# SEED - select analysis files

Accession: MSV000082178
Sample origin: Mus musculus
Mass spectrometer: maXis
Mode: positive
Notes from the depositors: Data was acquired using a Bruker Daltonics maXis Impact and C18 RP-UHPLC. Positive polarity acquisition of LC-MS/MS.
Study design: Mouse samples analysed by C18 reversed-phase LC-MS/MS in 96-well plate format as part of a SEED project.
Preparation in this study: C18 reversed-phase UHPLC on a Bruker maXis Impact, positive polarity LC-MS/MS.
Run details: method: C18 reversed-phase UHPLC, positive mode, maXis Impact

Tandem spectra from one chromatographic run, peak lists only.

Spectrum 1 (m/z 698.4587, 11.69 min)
# mz,RA
87.0461,15
90.9782,9
158.9668,23
218.9215,11
226.9542,100
294.9409,11
362.9349,13
430.9214,5
559.5198,13
695.2279,7
695.4736,18
695.8088,14
696.4855,8
698.4619,89

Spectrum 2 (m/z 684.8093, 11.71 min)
# mz,RA
87.0447,100
117.0906,28
158.9660,41
200.1254,33
203.1325,49
216.9276,19
226.9552,59
229.1439,18
233.1795,20
261.1743,29
452.2916,19
591.3823,22
670.7883,39
671.1287,24

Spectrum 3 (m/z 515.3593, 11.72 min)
# mz,RA
90.9774,16
107.9669,5
158.9666,26
175.0359,11
176.0674,4
226.9549,16
243.9449,6
469.3224,7
515.3607,100

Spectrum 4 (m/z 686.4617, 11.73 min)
# mz,RA
87.0449,13
145.0862,3
158.9653,2
200.1247,3
203.1283,3
226.9552,2
341.1939,2
417.2499,4
533.3303,3
568.3802,2
671.4657,3
683.4517,5
684.9594,2
686.4629,100

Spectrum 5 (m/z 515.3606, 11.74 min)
# mz,RA
90.9782,8
158.9659,17
175.0383,8
176.0672,5
226.9558,16
243.9432,6
515.3579,100

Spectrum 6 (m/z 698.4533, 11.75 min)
# mz,RA
90.9784,13
158.9663,27
226.9545,100
227.9552,5
294.9449,8
362.9297,15
430.9219,6
559.5154,11
695.2439,6
695.4756,26
695.8030,17
696.1406,18
696.4836,9
698.4591,87

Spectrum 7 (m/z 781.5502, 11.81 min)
# mz,RA
87.0454,100
117.0914,20
145.0891,24
158.9649,26
175.1386,20
200.1232,18
203.1330,41
226.9540,61
294.9406,20
417.2533,21
767.5418,16
767.8643,19
778.5172,24
779.5297,30

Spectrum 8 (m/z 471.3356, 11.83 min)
# mz,RA
132.9883,4
135.0060,6
469.3860,5
471.3332,100

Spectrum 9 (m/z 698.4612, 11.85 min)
# mz,RA
87.0441,9
90.9776,11
133.0881,5
158.9653,30
226.9550,100
294.9423,7
362.9318,11
675.4742,4
694.9981,6
695.4796,20
695.8054,26
696.1400,8
698.4640,70

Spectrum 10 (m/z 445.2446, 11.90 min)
# mz,RA
90.9768,16
106.9516,6
107.9679,11
158.9647,14
175.0350,9
226.9538,9
242.9305,6
341.1970,9
399.2363,33
400.2387,6
443.3011,15
443.3440,12
445.2449,100

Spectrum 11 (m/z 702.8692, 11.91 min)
# mz,RA
87.0449,5
90.9780,6
157.1230,3
158.9662,20
200.1251,4
203.1298,5
226.9543,100
227.9570,3
294.9426,4
362.9300,12
430.9197,7
669.4370,4
699.4598,13
699.9771,7

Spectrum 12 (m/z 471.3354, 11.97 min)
# mz,RA
90.9785,5
135.0032,5
471.3350,100

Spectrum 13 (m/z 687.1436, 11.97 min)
# mz,RA
87.0432,4
158.9671,7
186.1293,4
226.9562,12
438.7902,3
447.2949,4
467.3207,4
496.3294,4
525.8579,4
563.3759,7
621.4293,3
679.4667,6
685.4467,8
687.1428,100

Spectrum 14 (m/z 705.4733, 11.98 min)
# mz,RA
87.0442,28
90.9776,10
158.9670,33
200.1215,7
203.1310,8
226.9543,100
227.9582,5
294.9417,6
362.9294,12
423.2629,4
430.9203,4
475.2910,4
686.8074,5
705.4739,94

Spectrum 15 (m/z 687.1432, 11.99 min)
# mz,RA
117.0935,6
158.9665,9
226.9548,16
389.2535,6
409.2766,4
438.2866,5
467.8134,4
496.3291,6
563.3860,4
621.4249,5
679.4679,4
684.4496,5
685.4363,5
687.1442,100

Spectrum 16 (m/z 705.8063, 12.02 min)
# mz,RA
87.0454,19
90.9780,7
158.9658,21
200.1221,6
203.1300,9
226.9536,62
227.9567,4
362.9276,11
430.9149,5
649.4170,4
686.8082,5
690.1385,4
690.4700,4
705.8070,100

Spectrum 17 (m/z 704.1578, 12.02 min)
# mz,RA
87.0448,14
90.9766,7
158.9661,25
203.1295,5
226.9537,100
294.9410,5
341.1937,5
362.9311,13
417.2488,4
430.9178,7
649.4163,4
690.1439,4
690.4634,4
690.8088,5
